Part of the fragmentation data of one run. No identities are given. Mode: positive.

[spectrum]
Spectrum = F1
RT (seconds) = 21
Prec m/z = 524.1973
#ProductMz;abundance %
119.0494;4
123.0446;10
136.0755;67
137.0778;7
147.0445;9
165.0551;90
166.0584;10
182.0811;100
183.0847;10

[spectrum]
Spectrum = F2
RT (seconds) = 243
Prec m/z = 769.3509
#ProductMz;abundance %
156.0768;27
207.0669;22
235.1214;32
245.0776;13
253.1296;100
254.1327;25
327.1642;11
332.1639;12
466.2400;11
470.2384;18
554.2125;14
606.2699;9
606.7771;10
608.3244;11
760.3455;27
760.8477;24
761.3386;15
769.3480;32

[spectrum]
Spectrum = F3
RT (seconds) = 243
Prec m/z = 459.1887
#ProductMz;abundance %
119.0507;6
147.0458;10
175.0402;50
176.0415;4
207.0656;100
208.0677;15

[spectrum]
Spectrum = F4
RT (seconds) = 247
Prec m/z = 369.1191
#ProductMz;abundance %
72.0805;5
91.0554;5
119.0485;19
147.0444;34
148.0470;4
156.1405;11
157.1425;6
175.0385;69
176.0418;12
179.0712;5
183.1493;9
184.1477;6
192.0420;5
207.0649;100
208.0688;12
351.1114;4

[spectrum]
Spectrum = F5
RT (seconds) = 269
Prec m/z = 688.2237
#ProductMz;abundance %
130.0656;4
172.0760;4
175.0395;20
207.0652;100
208.0703;13
292.1168;7
351.1105;6
369.1197;5

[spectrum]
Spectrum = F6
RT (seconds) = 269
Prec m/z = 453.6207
#ProductMz;abundance %
119.0490;13
130.0655;19
140.0680;7
147.0445;12
175.0399;57
207.0153;7
207.0648;100
208.0693;18
237.0283;8
250.0436;10
268.0469;19
274.0417;13
292.0522;10
358.0594;14
360.0715;6
376.0656;6
394.0875;7
400.0673;9

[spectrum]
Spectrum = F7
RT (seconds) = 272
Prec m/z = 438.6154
#ProductMz;abundance %
145.0280;29
149.0609;5
177.0551;100
178.0585;9
265.1544;11

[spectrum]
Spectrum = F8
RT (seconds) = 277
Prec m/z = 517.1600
#ProductMz;abundance %
127.0424;3
130.0617;7
131.0675;6
145.0255;9
177.0551;78
178.0576;6
303.0852;9
342.0993;8
517.1578;100

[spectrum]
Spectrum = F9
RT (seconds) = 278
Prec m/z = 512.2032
#ProductMz;abundance %
130.0654;100
131.0692;12
145.0285;21
175.0407;3
176.0700;4
177.0315;3
177.0558;46
320.1124;5
477.1727;4

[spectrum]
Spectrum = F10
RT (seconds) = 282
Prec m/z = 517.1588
#ProductMz;abundance %
130.0654;8
131.0702;4
145.0291;13
177.0552;40
178.0580;5
517.1595;100

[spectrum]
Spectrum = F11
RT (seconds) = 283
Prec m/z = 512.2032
#ProductMz;abundance %
130.0650;100
131.0681;12
145.0275;5
177.0561;21

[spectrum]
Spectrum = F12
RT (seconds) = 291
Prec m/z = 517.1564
#ProductMz;abundance %
127.0393;4
130.0648;18
131.0672;9
145.0268;17
177.0276;7
177.0547;100
303.0849;5
342.0945;17
343.1000;5
517.1560;84

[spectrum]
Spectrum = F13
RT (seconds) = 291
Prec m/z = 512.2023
#ProductMz;abundance %
117.0340;3
127.0394;4
130.0652;98
131.0663;12
145.0285;31
177.0555;100
178.0569;10
259.1192;4
303.0860;6

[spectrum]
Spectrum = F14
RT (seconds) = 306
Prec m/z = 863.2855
#ProductMz;abundance %
130.0650;16
172.0772;4
175.0399;9
207.0656;100
208.0683;11
351.1073;4
369.1187;8
477.1663;4

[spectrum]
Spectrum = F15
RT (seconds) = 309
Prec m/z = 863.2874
#ProductMz;abundance %
130.0651;12
172.0761;4
175.0393;10
207.0656;100
208.0687;11
351.1086;6
369.1183;12

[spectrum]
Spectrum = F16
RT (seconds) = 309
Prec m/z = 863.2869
#ProductMz;abundance %
130.0657;12
172.0767;4
175.0385;7
207.0656;100
208.0703;12
351.1092;6
369.1184;10

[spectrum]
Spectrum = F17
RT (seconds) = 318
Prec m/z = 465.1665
#ProductMz;abundance %
130.0648;100
131.0679;16
158.0628;6
176.0704;9
198.0886;5
226.0862;16

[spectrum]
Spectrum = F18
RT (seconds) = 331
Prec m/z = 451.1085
#ProductMz;abundance %
117.0346;9
127.0407;7
145.0277;44
146.0341;8
149.0617;11
169.0501;8
177.0087;8
177.0550;100
178.0567;8
195.0159;6
201.0036;11
205.0394;9
219.0180;6
243.0201;6
261.0281;12
287.0457;14
293.0346;8
437.0766;6

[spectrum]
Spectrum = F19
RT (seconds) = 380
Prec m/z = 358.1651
#ProductMz;abundance %
98.9753;11
116.9867;13
131.0015;49
149.0126;47
156.0367;100
158.9972;27
167.0235;23
177.0077;23
189.0080;11
191.0202;16
219.0184;11
237.0641;12
277.1371;18
293.0557;19
311.0659;21
317.1810;22
335.1886;25
358.1664;17

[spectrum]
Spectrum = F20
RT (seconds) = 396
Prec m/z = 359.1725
#ProductMz;abundance %
131.0013;26
147.0318;26
149.0114;44
156.0367;100
158.9976;18
167.0237;22
177.0068;14
191.0236;17
203.0237;10
219.0166;11
228.0610;16
237.0606;12
278.1459;31
279.0360;10
293.0564;17
311.0656;23
337.2090;21
359.1752;24

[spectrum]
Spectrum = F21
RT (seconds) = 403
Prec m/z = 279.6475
#ProductMz;abundance %
86.0977;19
98.9827;8
104.1080;17
118.9203;8
125.0005;62
131.0018;10
136.9319;22
139.0309;9
154.9421;12
166.0639;9
172.9523;15
180.9574;18
181.0269;23
184.0735;100
190.9632;14
198.9663;11
216.9769;24
240.1006;33

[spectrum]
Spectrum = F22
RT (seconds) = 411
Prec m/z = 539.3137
#ProductMz;abundance %
86.0966;3
104.1068;34
105.1107;4
146.9832;19
184.0747;6
337.2748;18
473.1919;3
483.2486;100
484.2495;16
502.3244;6
537.3025;42
539.3148;9

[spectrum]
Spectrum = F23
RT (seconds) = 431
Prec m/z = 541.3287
#ProductMz;abundance %
104.1075;23
146.9811;8
184.0728;11
337.2065;5
339.2897;12
485.2637;59
486.2669;11
504.3469;7
522.3577;3
538.8200;4
539.3194;100
541.3274;9

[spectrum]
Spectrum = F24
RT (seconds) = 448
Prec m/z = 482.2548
#ProductMz;abundance %
81.0706;5
95.0860;7
109.1020;5
123.1170;3
127.0164;3
148.9967;38
155.0110;3
167.0086;5
218.9948;4
263.2375;4
337.2143;3
337.2745;100
338.2787;17
341.3052;17
342.3090;4

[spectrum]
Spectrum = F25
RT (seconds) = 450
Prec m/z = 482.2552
#ProductMz;abundance %
81.0711;4
95.0861;8
109.1016;4
119.0859;4
123.1181;5
127.0137;5
137.1332;4
148.9970;36
201.0509;5
263.2404;4
313.2741;7
337.2738;100
338.2797;17
339.2821;3
341.3039;5

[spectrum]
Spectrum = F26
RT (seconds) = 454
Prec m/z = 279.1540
#ProductMz;abundance %
84.0163;5
98.9738;12
112.9917;13
116.9859;11
119.0153;6
128.0235;13
131.0026;52
134.9938;7
146.9954;5
147.0303;7
149.0126;100
156.0356;28
167.0236;38
172.9545;7
177.0081;5
190.9674;7
227.0204;9

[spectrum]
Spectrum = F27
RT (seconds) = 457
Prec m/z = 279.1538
#ProductMz;abundance %
97.0263;6
98.9744;13
112.9901;12
118.0259;6
127.0340;5
128.0222;5
131.0006;49
147.0308;11
149.0136;100
152.9887;6
156.0367;14
159.0007;5
167.0222;45
170.9954;7
177.0060;6
191.0238;8
217.0360;8
251.0479;5

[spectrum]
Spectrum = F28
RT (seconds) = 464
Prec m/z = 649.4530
#ProductMz;abundance %
337.1061;23
337.2752;5
338.1050;6
351.2462;5
649.4519;100

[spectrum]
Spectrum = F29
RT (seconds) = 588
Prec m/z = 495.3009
#ProductMz;abundance %
184.0737;2
242.2817;1
243.2872;1
270.3174;1
495.2998;100

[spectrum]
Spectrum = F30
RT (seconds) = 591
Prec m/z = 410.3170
#ProductMz;abundance %
81.0702;4
95.0851;5
135.1177;5
150.0665;16
151.0753;100
152.0813;16
165.0907;4
189.0919;26
190.0918;4
191.1060;22
192.1088;5
203.1067;12
205.1221;8
206.1306;5
217.1200;5
218.1291;4
231.1398;4
410.3134;5

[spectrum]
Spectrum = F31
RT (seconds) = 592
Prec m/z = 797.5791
#ProductMz;abundance %
184.0744;100
185.0774;6
263.2380;7
337.2729;22
338.2749;5
355.2843;13
356.2889;3
601.4409;5
617.5150;10
618.5096;4
659.5956;5

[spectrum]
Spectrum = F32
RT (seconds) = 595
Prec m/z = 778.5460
#ProductMz;abundance %
149.1330;4
184.0736;100
185.0775;7
261.2214;11
263.2364;3
335.2592;31
336.2612;7
337.2743;38
338.2791;7
597.4880;6
615.4976;13
616.4973;5
776.5776;4
778.5441;3

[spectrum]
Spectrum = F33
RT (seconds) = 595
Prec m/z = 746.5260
#ProductMz;abundance %
184.0735;100
185.0775;5
233.1721;3
331.2049;3
389.2499;4
447.2972;7
603.5350;4
605.5568;8
606.5476;6
621.4122;4
679.4775;4
709.3773;9
744.5548;12

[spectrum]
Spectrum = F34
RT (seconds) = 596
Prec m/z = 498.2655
#ProductMz;abundance %
127.0407;4
140.9851;3
156.9968;3
174.9900;3
176.9848;3
184.0715;5
185.0112;4
189.0060;10
191.0023;4
225.0433;4
227.0335;3
335.2630;4
337.1637;6
337.2763;5
494.5673;9
495.5704;100
496.5740;22

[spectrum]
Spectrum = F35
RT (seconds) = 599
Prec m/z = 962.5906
#ProductMz;abundance %
335.2552;1
337.2738;1
681.3448;6
682.3493;2
683.3580;5
684.3682;2
962.5892;100

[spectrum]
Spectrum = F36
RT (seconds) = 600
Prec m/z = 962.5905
#ProductMz;abundance %
277.2140;1
337.2680;2
341.3056;2
617.5114;2
618.5172;1
681.3466;6
682.3514;2
683.3651;5
684.3709;2
736.5342;1
737.5468;1
962.5887;100

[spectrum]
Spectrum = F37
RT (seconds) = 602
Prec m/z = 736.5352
#ProductMz;abundance %
164.0103;5
184.0736;18
262.2547;6
306.2372;3
306.2802;54
307.2820;7
337.2760;21
338.2772;3
542.4891;4
573.4982;3
575.5063;7
576.4990;3
592.5125;8
593.5006;3
595.4766;3
597.4843;5
599.4990;3
736.5314;100

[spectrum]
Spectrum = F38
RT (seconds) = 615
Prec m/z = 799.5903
#ProductMz;abundance %
184.0741;100
265.2556;7
337.2715;3
339.2897;22
340.2928;5
355.2859;10
619.5262;8
620.5312;6
657.5827;5
659.5992;4
797.5153;8
799.5886;4

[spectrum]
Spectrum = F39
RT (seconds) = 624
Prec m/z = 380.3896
#ProductMz;abundance %
156.1384;30
380.3889;100

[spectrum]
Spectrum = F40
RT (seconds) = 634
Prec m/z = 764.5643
#ProductMz;abundance %
184.0751;1
262.2532;2
264.2668;1
280.2641;1
282.2838;1
300.2888;1
337.2750;1
482.3099;1
570.5345;1
575.5002;1
576.5095;1
577.5084;1
582.5482;2
588.5366;1
597.4928;2
598.4868;1
600.5587;1
764.5643;100

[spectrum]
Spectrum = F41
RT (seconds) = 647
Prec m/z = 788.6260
#ProductMz;abundance %
184.0733;100
185.0770;6
262.2523;15
263.2384;4
280.2633;19
281.2656;3
298.2741;11
328.3212;4
590.5516;9
599.5060;5
608.5606;42
609.5646;21
610.5704;4
626.5700;19
627.5724;9
786.5970;10

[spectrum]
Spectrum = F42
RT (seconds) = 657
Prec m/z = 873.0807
#ProductMz;abundance %
87.0442;3
157.1239;2
184.0716;2
200.1205;4
417.2418;4
475.2897;5
533.3319;5
591.3770;3
592.3740;2
649.4161;4
685.6147;2
707.4588;2
765.4899;3
766.4928;2
823.5253;3
870.0933;2
870.5981;2
873.0791;100

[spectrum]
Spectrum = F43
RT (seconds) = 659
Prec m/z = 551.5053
#ProductMz;abundance %
95.0876;10
97.1011;4
109.1004;8
123.1149;5
165.1608;4
221.2249;5
239.2384;27
240.2406;6
252.2694;5
264.2702;10
282.2801;22
300.2848;12
318.2943;7
520.5080;4
538.5211;17
551.5040;100

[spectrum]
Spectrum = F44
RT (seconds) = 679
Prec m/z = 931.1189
#ProductMz;abundance %
87.0449;2
117.0924;2
200.1206;2
417.2484;3
475.2760;2
533.3143;3
591.3653;2
649.4189;5
707.4500;5
765.4989;3
766.4902;2
823.5343;3
881.5867;2
907.6194;2
928.1453;3
928.6407;4
929.1386;3
931.1196;100

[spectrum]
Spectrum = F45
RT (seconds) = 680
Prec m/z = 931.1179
#ProductMz;abundance %
81.0324;2
157.1250;2
200.1196;2
417.2530;3
475.2827;5
533.3253;5
591.3641;4
649.4123;4
650.4247;3
707.4596;4
708.4596;2
765.4950;2
823.5380;3
881.5905;3
928.1448;4
928.6506;4
929.1472;2
931.1197;100

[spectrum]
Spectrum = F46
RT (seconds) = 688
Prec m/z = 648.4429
#ProductMz;abundance %
337.1089;6
409.2617;4
632.4243;3
648.4379;100

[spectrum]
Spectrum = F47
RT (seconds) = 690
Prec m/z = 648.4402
#ProductMz;abundance %
337.1060;3
438.2877;4
496.8520;3
621.4258;6
632.7634;4
648.4397;100

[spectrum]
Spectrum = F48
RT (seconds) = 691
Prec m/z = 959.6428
#ProductMz;abundance %
87.0431;1
417.2415;3
475.2876;2
505.3396;2
533.3314;3
591.3702;4
592.3679;2
649.4097;2
650.4127;2
707.4594;4
765.4931;3
823.5474;3
881.5847;3
939.6282;2
957.1534;2
957.6625;3
959.6393;100

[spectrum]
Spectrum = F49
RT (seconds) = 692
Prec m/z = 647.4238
#ProductMz;abundance %
337.1086;11
351.2191;8
447.2997;8
645.4753;9
647.4247;100

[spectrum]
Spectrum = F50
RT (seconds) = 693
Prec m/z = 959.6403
#ProductMz;abundance %
99.0822;3
115.0739;3
157.1245;5
359.2084;4
475.2977;3
591.3683;5
649.4181;3
650.4242;3
707.4518;3
765.5043;6
823.5422;5
824.5286;4
957.1703;3
957.6647;4
959.6364;100

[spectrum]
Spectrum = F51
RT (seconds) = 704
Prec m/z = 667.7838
#ProductMz;abundance %
380.2481;4
651.4317;4
651.7697;8
665.4381;3
665.5404;7
667.7876;100

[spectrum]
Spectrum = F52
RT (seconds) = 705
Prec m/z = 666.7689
#ProductMz;abundance %
646.9264;6
651.7769;8
652.1108;7
666.7702;100

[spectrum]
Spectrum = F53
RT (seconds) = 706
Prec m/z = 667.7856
#ProductMz;abundance %
87.0447;3
423.2663;3
525.3542;3
652.1033;3
667.7883;100

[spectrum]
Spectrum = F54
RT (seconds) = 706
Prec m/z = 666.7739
#ProductMz;abundance %
389.2510;9
409.2819;9
439.2024;15
447.2928;14
452.2858;8
467.3090;14
495.2727;36
496.2746;11
551.3354;34
552.3304;20
607.4019;11
666.7670;100

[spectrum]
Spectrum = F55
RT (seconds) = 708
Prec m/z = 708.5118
#ProductMz;abundance %
439.2040;9
495.2672;59
496.2708;17
497.2729;4
551.3289;82
552.3332;38
553.3381;5
607.3920;100
608.3940;41
609.4009;7
663.4548;88
664.4594;41
665.4607;8

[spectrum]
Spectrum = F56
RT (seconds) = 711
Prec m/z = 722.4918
#ProductMz;abundance %
439.2033;3
495.2669;17
496.2692;5
551.3282;23
552.3327;8
607.3904;25
608.3942;10
663.4525;20
664.4560;9
685.4352;100
686.4401;30

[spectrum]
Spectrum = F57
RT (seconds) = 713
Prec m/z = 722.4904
#ProductMz;abundance %
495.2707;8
551.3265;15
597.4964;3
607.3896;9
608.3873;5
663.4525;10
685.4361;100
686.4407;27

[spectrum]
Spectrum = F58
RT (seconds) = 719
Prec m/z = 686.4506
#ProductMz;abundance %
87.0446;7
533.3240;4
615.4946;48
616.4993;22
617.4998;4
629.4713;3
670.7784;8
671.1174;5
671.4219;4
683.3849;4
686.4489;100

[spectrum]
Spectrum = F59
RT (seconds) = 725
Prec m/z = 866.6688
#ProductMz;abundance %
866.4639;2
866.5229;2
866.6716;100

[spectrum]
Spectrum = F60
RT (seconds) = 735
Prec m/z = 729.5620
#ProductMz;abundance %
319.2253;4
321.2411;8
409.3315;3
431.3102;2
447.3081;8
600.4979;2
641.5164;3
685.3832;2
685.4364;8
686.4356;5
727.4106;3
727.4708;13
727.5490;7
727.9719;14
729.5610;100

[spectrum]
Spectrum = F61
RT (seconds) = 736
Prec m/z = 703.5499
#ProductMz;abundance %
293.2036;4
321.2416;7
323.2522;3
383.3150;3
394.2435;3
419.2738;3
447.3107;6
448.3148;3
449.3264;2
475.2849;2
581.4503;2
589.4703;3
615.4910;4
616.5065;3
691.1257;2
701.5376;5
703.5469;100

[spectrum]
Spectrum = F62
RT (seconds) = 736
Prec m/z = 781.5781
#ProductMz;abundance %
184.0734;57
337.1655;6
339.2915;4
341.2997;6
497.3056;6
525.3372;6
779.5799;9
781.5778;100

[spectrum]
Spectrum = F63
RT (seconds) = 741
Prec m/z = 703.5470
#ProductMz;abundance %
293.2133;5
321.2387;11
322.2485;6
383.3172;5
409.3282;4
447.3045;5
448.3032;4
615.4995;3
617.5153;5
701.5380;7
703.5491;100

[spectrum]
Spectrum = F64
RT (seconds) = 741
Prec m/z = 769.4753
#ProductMz;abundance %
170.9777;3
325.2105;12
467.2534;12
468.2589;2
489.2337;11
599.4975;8
600.5079;2
605.4682;6
606.4631;2
767.4691;6
769.4736;100

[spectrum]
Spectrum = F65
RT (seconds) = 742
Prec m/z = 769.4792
#ProductMz;abundance %
170.9766;3
325.2112;10
326.2184;2
467.2522;9
489.2347;9
599.5034;9
600.5128;3
605.4766;9
606.4759;4
769.4752;100

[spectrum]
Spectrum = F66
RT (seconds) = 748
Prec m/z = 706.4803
#ProductMz;abundance %
293.2044;6
635.5756;10
703.5428;19
704.5446;8
706.4828;100

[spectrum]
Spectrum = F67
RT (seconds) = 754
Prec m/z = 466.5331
#ProductMz;abundance %
242.2491;8
466.5351;100

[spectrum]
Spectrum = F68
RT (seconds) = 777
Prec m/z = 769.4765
#ProductMz;abundance %
325.2113;11
326.2202;3
467.2545;9
468.2548;3
489.2336;6
490.2459;5
599.5058;15
703.5554;4
769.4752;100

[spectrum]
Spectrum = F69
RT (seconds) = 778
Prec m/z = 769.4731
#ProductMz;abundance %
170.9782;4
325.2138;10
326.2150;4
467.2523;10
468.2539;2
469.2776;2
489.2366;15
490.2410;2
491.2478;1
599.5079;5
600.4975;2
767.4581;3
769.4752;100

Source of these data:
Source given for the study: food metagenome
Instrument: maXis
Setting: solid material, frozen
Extract: ethanol-water (19:1)
Material: Corn_raw
Method: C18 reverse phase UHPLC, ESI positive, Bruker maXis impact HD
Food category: food_source_plant
Study: GFOP - Food - Beverage - Data set 1
Accession: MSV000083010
